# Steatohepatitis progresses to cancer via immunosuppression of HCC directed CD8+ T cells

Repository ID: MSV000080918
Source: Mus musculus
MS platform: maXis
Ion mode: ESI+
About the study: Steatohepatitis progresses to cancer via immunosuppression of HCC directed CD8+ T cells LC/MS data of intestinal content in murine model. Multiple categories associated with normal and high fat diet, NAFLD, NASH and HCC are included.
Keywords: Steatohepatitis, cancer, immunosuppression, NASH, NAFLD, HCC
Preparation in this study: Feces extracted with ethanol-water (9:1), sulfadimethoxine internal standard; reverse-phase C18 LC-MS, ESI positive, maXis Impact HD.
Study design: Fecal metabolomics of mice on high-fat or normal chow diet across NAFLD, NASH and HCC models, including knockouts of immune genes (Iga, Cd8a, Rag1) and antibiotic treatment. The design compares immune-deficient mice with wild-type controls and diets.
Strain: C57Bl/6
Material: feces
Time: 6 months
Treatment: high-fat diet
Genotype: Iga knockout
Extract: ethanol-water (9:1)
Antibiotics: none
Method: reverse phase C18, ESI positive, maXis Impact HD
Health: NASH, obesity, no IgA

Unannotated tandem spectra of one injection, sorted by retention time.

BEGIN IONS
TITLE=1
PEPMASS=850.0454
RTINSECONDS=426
850.0485 22
809.0048 19
808.0004 100
807.9175 4
790.9742 5
788.0665 4
675.9753 15
555.9396 7
488.3142 6
437.1879 5
401.3440 4
301.1849 4
187.1171 4
136.0753 7
END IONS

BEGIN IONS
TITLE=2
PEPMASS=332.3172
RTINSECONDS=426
332.3174 100
330.3027 4
320.1333 4
315.1603 4
314.3082 9
297.3038 6
296.2939 16
285.1671 4
284.2661 4
278.2803 7
266.2880 4
209.0685 6
151.0611 4
93.0673 4
END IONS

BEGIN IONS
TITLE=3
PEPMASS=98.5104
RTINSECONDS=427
96.0082 20
90.9468 13
88.9473 17
87.0028 100
86.0025 24
77.9989 31
END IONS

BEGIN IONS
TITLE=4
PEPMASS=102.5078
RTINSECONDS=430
98.0264 19
97.0262 21
90.9986 13
88.0214 100
79.0145 22
78.9415 15
END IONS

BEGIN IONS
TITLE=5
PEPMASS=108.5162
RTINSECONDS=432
98.0133 25
96.0091 100
90.9557 19
90.8998 18
87.0760 35
87.0016 45
86.0055 25
82.9968 40
END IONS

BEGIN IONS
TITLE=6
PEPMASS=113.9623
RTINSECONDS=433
113.9614 100
108.9552 10
100.9424 5
100.0074 19
90.9980 8
90.9462 27
89.9996 7
END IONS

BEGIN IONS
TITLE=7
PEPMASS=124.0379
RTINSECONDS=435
124.0378 100
113.9592 4
100.9278 4
99.9498 3
87.9763 2
84.9630 5
END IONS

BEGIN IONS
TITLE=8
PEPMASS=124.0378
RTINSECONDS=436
124.0369 100
113.9626 28
100.0305 15
99.9446 13
90.9459 11
82.9317 13
END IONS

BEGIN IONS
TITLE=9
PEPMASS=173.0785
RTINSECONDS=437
173.0781 100
168.1016 8
163.9748 7
155.9754 9
153.9550 13
150.0195 9
149.9395 21
149.0232 7
146.9995 6
144.9606 7
131.9282 24
108.9611 5
97.9882 5
90.9015 12
END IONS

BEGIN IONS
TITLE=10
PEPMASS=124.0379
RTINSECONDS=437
124.0379 100
120.9779 3
113.9608 5
112.0193 7
90.9485 7
84.9579 7
83.0577 6
79.0363 6
END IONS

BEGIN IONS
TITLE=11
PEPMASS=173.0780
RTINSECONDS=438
173.0794 100
169.9473 10
168.9115 9
155.1037 10
154.9714 9
153.9525 8
150.0115 27
149.9373 24
131.0075 8
130.0960 8
129.0637 8
126.9871 10
113.0724 8
90.9006 9
END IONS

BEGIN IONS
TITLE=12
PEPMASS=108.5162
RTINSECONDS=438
104.0295 16
98.9491 17
96.0085 36
95.0090 18
87.0021 100
77.9978 16
END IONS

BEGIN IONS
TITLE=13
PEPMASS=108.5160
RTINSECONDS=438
106.5239 13
98.5103 100
97.5147 11
96.5294 5
96.0070 32
95.0310 11
89.5056 20
87.0036 51
END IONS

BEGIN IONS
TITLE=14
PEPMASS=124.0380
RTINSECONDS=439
124.0392 100
113.9624 18
99.9453 7
96.0470 8
END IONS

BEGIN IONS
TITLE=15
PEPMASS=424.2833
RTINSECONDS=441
424.2847 100
422.7724 4
422.3333 3
422.2058 2
406.2730 6
381.2452 3
323.1012 2
271.2740 3
270.2802 10
254.2778 3
253.2682 4
252.2674 29
155.0114 6
131.0827 3
END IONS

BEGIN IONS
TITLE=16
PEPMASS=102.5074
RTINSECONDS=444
97.0290 28
88.0215 100
84.0404 8
79.0146 11
END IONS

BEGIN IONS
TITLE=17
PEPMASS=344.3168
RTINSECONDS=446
344.3186 100
342.2216 5
324.2217 5
301.9237 5
301.2933 16
300.2902 38
299.2607 4
282.2827 42
270.2795 14
254.2867 10
211.0603 4
171.0630 4
88.0746 9
85.0268 4
END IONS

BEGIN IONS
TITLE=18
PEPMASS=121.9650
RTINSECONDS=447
121.9654 100
113.9559 6
105.0677 6
89.0053 12
79.0148 12
END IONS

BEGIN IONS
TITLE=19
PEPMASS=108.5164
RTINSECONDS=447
96.0104 65
87.0041 100
86.0026 94
80.9319 27
77.9998 80
END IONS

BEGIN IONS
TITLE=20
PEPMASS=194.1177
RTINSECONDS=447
194.1188 100
188.0029 10
171.9569 20
170.0942 9
169.9858 11
169.9565 11
159.1049 10
159.0399 11
152.9588 12
151.9502 12
148.9368 8
135.0415 42
134.0733 8
107.9532 7
END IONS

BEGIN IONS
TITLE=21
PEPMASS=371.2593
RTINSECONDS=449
371.2598 100
369.2580 3
362.2613 3
335.2398 3
235.1683 12
217.1629 4
175.1473 5
161.0957 3
149.0966 4
137.0952 2
135.1128 4
135.0766 2
133.1013 3
93.0683 2
END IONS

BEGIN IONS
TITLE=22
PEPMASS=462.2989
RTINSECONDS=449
462.3008 100
460.3633 3
444.2921 7
443.3217 3
429.2032 4
388.2536 4
308.2969 5
303.2446 3
290.2874 13
259.0306 3
180.1758 3
137.0667 4
87.1064 3
85.0448 3
END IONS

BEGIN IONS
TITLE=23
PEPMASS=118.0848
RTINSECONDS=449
118.0855 100
107.0200 8
103.0163 9
80.0074 9
END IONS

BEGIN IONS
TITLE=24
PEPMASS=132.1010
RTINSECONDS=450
132.1013 77
127.0010 6
123.9661 5
121.9647 38
113.9623 13
108.9864 4
87.0966 5
86.0951 100
END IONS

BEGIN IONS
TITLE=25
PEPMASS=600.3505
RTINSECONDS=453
600.3483 100
582.3415 24
566.3461 8
565.3355 20
564.3303 64
546.3233 17
518.3188 9
517.3123 20
516.3113 78
276.0664 14
220.0365 16
188.0932 39
152.0735 18
122.0594 32
END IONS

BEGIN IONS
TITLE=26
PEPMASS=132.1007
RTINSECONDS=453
132.1017 95
123.9656 28
121.9662 42
113.9628 59
112.9887 9
90.9000 14
88.0035 8
86.0938 100
END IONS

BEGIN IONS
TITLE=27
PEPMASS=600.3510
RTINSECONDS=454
600.3541 85
582.3426 23
564.3269 35
518.3332 15
517.3138 29
516.3101 100
276.0641 22
220.0341 20
206.1029 27
188.0930 22
170.0831 19
152.0695 12
140.0752 12
122.0592 35
END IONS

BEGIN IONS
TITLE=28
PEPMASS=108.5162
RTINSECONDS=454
96.0048 100
90.9064 37
86.9989 57
84.0388 28
77.0015 39
END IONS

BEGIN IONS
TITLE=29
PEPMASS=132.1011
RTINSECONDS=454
132.1000 91
124.9543 7
123.9638 10
121.9648 63
120.0257 9
113.9628 28
113.9438 4
112.0233 7
90.9438 6
86.0945 100
END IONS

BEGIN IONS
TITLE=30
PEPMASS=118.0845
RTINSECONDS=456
118.0842 100
102.9973 7
END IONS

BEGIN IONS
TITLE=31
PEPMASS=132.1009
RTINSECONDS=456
132.0994 83
123.9644 4
121.9654 60
118.9043 6
114.0515 7
113.9622 46
90.9019 9
88.0016 14
86.0946 100
END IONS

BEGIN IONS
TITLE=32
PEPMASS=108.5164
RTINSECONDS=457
98.9392 10
96.0071 20
90.9509 18
87.0021 100
86.0027 20
80.9308 13
77.9962 12
END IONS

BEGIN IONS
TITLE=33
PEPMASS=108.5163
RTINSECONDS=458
96.0117 24
87.0031 100
86.0060 17
82.9951 14
END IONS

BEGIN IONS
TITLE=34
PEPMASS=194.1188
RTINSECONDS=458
194.1187 100
171.9618 11
171.0185 10
170.9996 5
169.9446 5
152.9530 5
151.9490 17
149.1064 5
144.9745 5
140.0367 7
135.0390 44
113.9395 6
107.9595 16
83.0811 4
END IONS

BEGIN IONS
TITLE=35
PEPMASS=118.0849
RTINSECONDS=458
118.0837 100
103.0175 8
END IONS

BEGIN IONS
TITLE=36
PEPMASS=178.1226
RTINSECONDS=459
178.1240 100
167.0247 11
149.0132 7
135.9263 15
131.0012 8
119.0488 26
118.9984 9
114.9649 7
91.0525 23
END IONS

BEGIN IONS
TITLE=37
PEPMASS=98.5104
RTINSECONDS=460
96.0075 95
95.1076 27
87.0003 100
77.9966 30
END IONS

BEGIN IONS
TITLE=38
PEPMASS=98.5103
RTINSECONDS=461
96.0091 100
90.9523 11
89.9295 7
87.0025 81
76.9996 14
END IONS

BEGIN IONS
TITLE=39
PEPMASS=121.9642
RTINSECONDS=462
121.9644 100
113.9630 14
83.0585 7
END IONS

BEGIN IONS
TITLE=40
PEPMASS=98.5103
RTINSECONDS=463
96.0068 12
95.0079 25
87.0023 100
77.9953 19
END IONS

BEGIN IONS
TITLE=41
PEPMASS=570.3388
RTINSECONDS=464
570.3405 80
552.3333 17
535.3309 7
534.3187 12
518.3138 7
517.3187 19
516.3094 100
438.3026 8
277.0611 8
220.0370 27
202.0239 8
176.0917 35
158.0820 42
122.0574 54
END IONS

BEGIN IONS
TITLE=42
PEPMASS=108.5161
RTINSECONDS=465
99.9454 16
98.9476 10
96.0089 42
95.0093 36
90.9000 7
87.0031 100
END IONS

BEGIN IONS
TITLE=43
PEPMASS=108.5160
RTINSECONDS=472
96.0113 26
95.0089 17
87.0042 100
82.9919 10
80.9349 27
77.9990 45
END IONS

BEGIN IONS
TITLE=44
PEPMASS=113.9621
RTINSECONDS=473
113.9608 100
108.9582 14
107.9409 9
106.9948 7
106.8850 12
100.9433 37
90.9459 60
81.9908 17
END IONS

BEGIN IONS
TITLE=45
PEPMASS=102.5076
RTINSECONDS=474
100.0048 11
97.0263 45
90.9461 12
88.0218 100
81.9948 11
END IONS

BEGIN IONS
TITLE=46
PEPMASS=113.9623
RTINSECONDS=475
113.9624 100
101.9842 6
101.0304 13
100.9428 4
100.0036 8
91.0002 7
90.9464 16
END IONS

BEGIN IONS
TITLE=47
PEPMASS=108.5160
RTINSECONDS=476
99.0115 25
98.0104 26
96.0081 51
95.0111 25
87.0026 100
86.0032 25
END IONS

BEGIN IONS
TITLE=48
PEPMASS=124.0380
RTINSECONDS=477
124.0370 100
121.9566 5
116.9679 5
113.9629 16
109.9422 4
END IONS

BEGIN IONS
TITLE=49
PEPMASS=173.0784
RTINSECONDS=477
173.0779 100
167.9507 5
167.0063 6
155.9705 5
150.9720 5
150.0117 6
149.9384 23
145.9891 6
131.9505 7
131.9326 7
130.0622 7
129.9927 7
126.9931 4
108.9162 12
END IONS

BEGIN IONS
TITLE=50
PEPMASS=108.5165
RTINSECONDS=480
98.9384 22
96.0050 91
93.0187 46
90.9045 29
87.0028 97
86.0053 100
82.0639 28
END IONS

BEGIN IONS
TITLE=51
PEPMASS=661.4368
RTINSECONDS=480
661.4329 34
597.7274 5
537.3765 9
520.2423 6
512.2475 5
410.2383 6
365.1756 6
351.1656 6
230.1594 15
229.1536 100
229.0528 5
228.9300 5
159.1196 5
151.0713 6
END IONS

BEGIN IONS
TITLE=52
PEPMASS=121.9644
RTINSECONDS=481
121.9651 100
119.0277 10
113.9604 15
112.0162 8
111.9659 5
111.0394 9
80.9356 8
END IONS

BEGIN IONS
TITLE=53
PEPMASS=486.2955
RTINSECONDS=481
486.2908 100
483.3024 8
467.2724 8
459.2097 6
449.2600 10
445.2575 6
444.2544 17
443.2546 56
425.2463 13
314.2800 22
313.2740 98
308.2670 5
195.0046 6
176.9925 14
END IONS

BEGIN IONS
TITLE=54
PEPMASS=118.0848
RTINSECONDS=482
118.0840 100
111.9682 4
100.0768 3
98.9525 8
98.0094 6
94.9413 5
END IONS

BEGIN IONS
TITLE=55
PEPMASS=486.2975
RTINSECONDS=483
486.2977 100
477.2254 6
467.2684 8
459.2071 12
449.2718 14
444.2690 9
443.2512 60
425.2428 11
314.2726 12
313.2751 59
313.2144 8
176.9907 10
155.0104 7
145.9938 6
END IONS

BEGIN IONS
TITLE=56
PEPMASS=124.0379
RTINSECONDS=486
124.0382 100
121.9663 6
114.9656 5
113.9652 11
83.0582 8
80.0474 7
END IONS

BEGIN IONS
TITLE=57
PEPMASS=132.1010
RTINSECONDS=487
132.0998 85
123.9608 14
122.9656 11
121.9652 71
113.9624 6
111.0215 12
110.0264 9
107.9401 10
92.9008 10
90.9002 12
86.0944 100
86.0650 7
END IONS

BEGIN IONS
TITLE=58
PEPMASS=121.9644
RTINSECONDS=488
121.9651 100
112.0142 4
99.9451 6
END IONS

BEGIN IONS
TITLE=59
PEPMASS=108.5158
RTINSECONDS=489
105.0110 27
99.9495 15
97.0095 21
95.0114 19
87.0025 100
86.0026 20
END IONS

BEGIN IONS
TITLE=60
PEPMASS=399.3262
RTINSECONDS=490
399.3279 100
388.2741 14
379.2553 23
359.2927 37
341.2810 16
317.2507 18
311.1864 16
249.1983 14
243.2117 17
237.1882 16
203.1768 18
161.1300 26
135.1154 20
109.0997 14
END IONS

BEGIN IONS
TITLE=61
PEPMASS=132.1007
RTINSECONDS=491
132.0984 63
123.9820 5
123.9618 8
122.9745 7
121.9645 56
121.0208 6
115.9509 5
113.9602 31
108.9165 7
86.0943 100
END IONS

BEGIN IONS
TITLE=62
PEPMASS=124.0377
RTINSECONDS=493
124.0385 100
115.9626 9
113.9543 8
113.0307 9
109.0346 7
89.0214 11
END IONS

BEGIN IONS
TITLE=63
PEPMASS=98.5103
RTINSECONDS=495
96.0077 70
90.9475 7
87.0023 100
77.9942 12
END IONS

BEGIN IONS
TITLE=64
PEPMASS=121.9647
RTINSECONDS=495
121.9637 100
119.0316 7
116.9448 4
113.9654 6
110.0143 7
99.9451 5
END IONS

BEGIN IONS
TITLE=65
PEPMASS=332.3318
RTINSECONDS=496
332.3332 100
330.3454 9
330.2508 9
319.6917 8
314.2567 7
313.2726 19
308.1800 9
293.1220 11
240.2712 26
220.1002 7
207.1358 10
97.0980 11
95.0856 7
91.0509 28
END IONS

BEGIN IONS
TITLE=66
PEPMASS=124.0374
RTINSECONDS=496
124.0372 100
113.9682 8
90.9414 7
END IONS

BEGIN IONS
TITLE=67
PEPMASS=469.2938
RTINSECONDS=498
469.2945 66
466.3330 6
444.1722 3
395.2579 16
297.2801 14
239.2376 4
229.0471 49
173.0191 8
172.1196 3
157.0131 5
156.0083 4
155.0095 100
98.9809 13
97.0992 4
END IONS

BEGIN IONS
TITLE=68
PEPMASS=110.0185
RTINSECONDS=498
110.0172 11
108.0166 11
105.0146 16
99.9466 11
99.0107 25
97.0299 13
96.0074 36
95.0076 15
90.8991 11
87.0386 9
87.0009 100
86.9407 11
86.0290 21
79.0147 18
END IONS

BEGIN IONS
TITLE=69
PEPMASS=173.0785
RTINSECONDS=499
173.0775 100
169.9419 9
167.9509 6
153.9494 10
151.9405 6
150.9442 10
149.9624 6
149.9399 20
140.9446 9
140.0295 9
137.0563 7
131.9971 15
131.9266 32
125.9696 5
END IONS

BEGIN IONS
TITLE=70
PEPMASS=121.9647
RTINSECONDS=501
121.9649 100
113.9613 11
98.9364 6
88.0199 7
END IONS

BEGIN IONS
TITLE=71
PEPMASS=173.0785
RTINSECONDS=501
173.0779 100
167.9557 8
164.0298 4
155.9725 9
150.9766 4
150.0151 10
149.9411 21
131.9299 13
130.9915 5
130.0670 4
122.0130 3
119.0820 6
80.9863 6
END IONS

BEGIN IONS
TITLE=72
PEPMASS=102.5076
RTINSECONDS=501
100.0036 22
97.0260 63
88.0209 100
87.9956 11
87.8812 7
79.0169 50
END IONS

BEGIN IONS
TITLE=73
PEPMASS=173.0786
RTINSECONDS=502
173.0784 100
167.9721 3
153.9624 3
151.9343 4
149.9419 38
140.9950 5
132.9316 3
131.9269 26
116.9255 5
114.0894 7
87.0428 6
END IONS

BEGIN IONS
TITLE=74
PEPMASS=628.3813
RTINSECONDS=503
628.3805 100
610.3783 24
592.3680 39
546.3525 14
545.3376 18
544.3455 78
466.3331 17
276.0640 21
220.0406 31
206.1061 17
188.0931 47
170.0807 12
123.0638 14
122.0573 32
END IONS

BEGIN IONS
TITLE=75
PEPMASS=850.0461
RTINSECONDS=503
850.0399 27
809.0082 17
807.9971 100
759.1925 7
746.8021 6
721.4707 5
675.9801 21
618.2921 6
603.2964 5
578.6876 5
543.9636 6
483.1471 5
283.0312 6
144.0663 6
END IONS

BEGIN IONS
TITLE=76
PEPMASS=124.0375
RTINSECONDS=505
124.0375 100
121.0218 8
119.9559 6
114.9658 5
113.9621 17
99.9440 7
90.9470 8
84.9567 20
END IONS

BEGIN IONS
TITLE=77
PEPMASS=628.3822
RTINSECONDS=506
628.3818 100
610.3751 28
593.3661 11
563.5339 10
545.3383 28
544.3401 74
325.2404 29
276.0627 21
220.0370 26
206.1062 10
188.0898 38
170.0853 16
152.0694 32
122.0615 26
END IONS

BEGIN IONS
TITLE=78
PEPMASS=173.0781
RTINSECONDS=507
173.0789 100
167.9516 4
154.9714 6
150.9381 5
150.0159 9
149.9397 31
147.0061 5
132.0063 5
131.9290 19
130.0557 4
126.9732 5
101.0452 4
END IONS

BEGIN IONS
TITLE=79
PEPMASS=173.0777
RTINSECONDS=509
173.0797 100
169.9998 7
167.9765 6
155.9775 11
151.9399 4
150.0172 15
149.9590 14
149.9371 12
149.0076 8
137.1290 7
131.9292 36
130.0596 17
90.9022 6
END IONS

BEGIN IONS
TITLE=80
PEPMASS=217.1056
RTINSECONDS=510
217.1069 100
207.0542 9
196.1129 48
196.0925 9
191.1092 10
170.1032 9
167.0217 8
151.9408 16
150.0120 9
149.0090 33
133.9319 24
133.1012 21
130.9989 14
81.0669 13
END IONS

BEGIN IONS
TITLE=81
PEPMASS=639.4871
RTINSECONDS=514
639.4882 100
637.4870 4
377.2536 4
376.2448 8
375.2426 39
359.2354 5
358.2314 16
357.2316 93
342.2191 3
340.2260 22
339.2213 84
339.1648 4
322.2058 6
321.2121 18
END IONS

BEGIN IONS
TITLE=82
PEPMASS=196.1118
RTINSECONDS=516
196.1127 100
172.9830 19
171.9525 7
167.0222 16
155.9838 10
149.1336 10
149.0087 45
135.1117 19
131.0024 46
109.9580 13
95.0842 14
93.0663 16
80.0539 9
79.0503 10
END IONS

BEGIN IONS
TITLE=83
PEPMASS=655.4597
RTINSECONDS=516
655.4612 56
356.1939 20
355.1925 100
353.1810 9
339.1791 7
337.1824 35
337.1398 6
335.1682 19
333.1535 10
284.2621 7
283.2644 30
262.2252 6
261.2213 10
243.2108 9
END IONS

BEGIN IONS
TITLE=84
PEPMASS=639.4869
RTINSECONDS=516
639.4861 67
547.3585 6
375.2411 62
358.2305 24
357.2329 100
340.2246 19
340.1674 8
339.2217 96
332.2111 8
322.2147 7
321.2096 19
153.9855 6
149.1337 7
119.0861 8
END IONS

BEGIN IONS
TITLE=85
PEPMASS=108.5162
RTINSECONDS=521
96.0022 37
87.0021 100
86.0041 24
77.9962 71
END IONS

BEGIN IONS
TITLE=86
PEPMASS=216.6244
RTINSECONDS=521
205.1196 32
198.1082 6
197.0927 4
196.1112 100
196.0569 4
167.0224 7
149.1292 5
149.0120 30
135.9649 5
131.0812 4
130.9996 28
95.0828 6
93.0676 4
86.9698 5
END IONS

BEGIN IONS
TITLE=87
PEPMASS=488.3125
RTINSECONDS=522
488.3131 100
486.3241 7
485.3227 5
466.3281 5
447.2839 13
446.2725 9
445.2717 49
445.2232 5
427.2625 8
347.2933 5
313.2696 5
176.9905 14
136.9349 5
133.0985 5
END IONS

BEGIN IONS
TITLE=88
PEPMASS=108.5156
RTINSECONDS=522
105.0126 20
96.0083 76
95.0107 26
90.9032 17
88.9992 24
87.0017 100
81.9973 26
77.9951 26
END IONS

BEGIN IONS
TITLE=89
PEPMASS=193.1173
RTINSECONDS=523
169.9613 62
151.9514 46
149.0091 100
148.9471 41
146.9767 41
135.0460 89
128.0198 62
125.0655 59
121.0995 57
109.1003 54
107.9574 52
95.0814 41
89.0609 64
81.0645 68
END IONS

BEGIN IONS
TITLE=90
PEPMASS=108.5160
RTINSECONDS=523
99.9458 27
96.0062 69
87.0010 54
86.0224 30
86.0046 100
80.9280 48
77.9938 32
END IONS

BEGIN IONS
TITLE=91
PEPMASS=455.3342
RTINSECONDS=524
455.3350 100
453.3461 7
438.3000 6
435.3442 5
407.1849 10
333.1570 6
321.1797 7
291.1210 5
277.1460 6
242.1135 5
199.1158 6
173.0187 4
163.1474 5
115.0325 6
END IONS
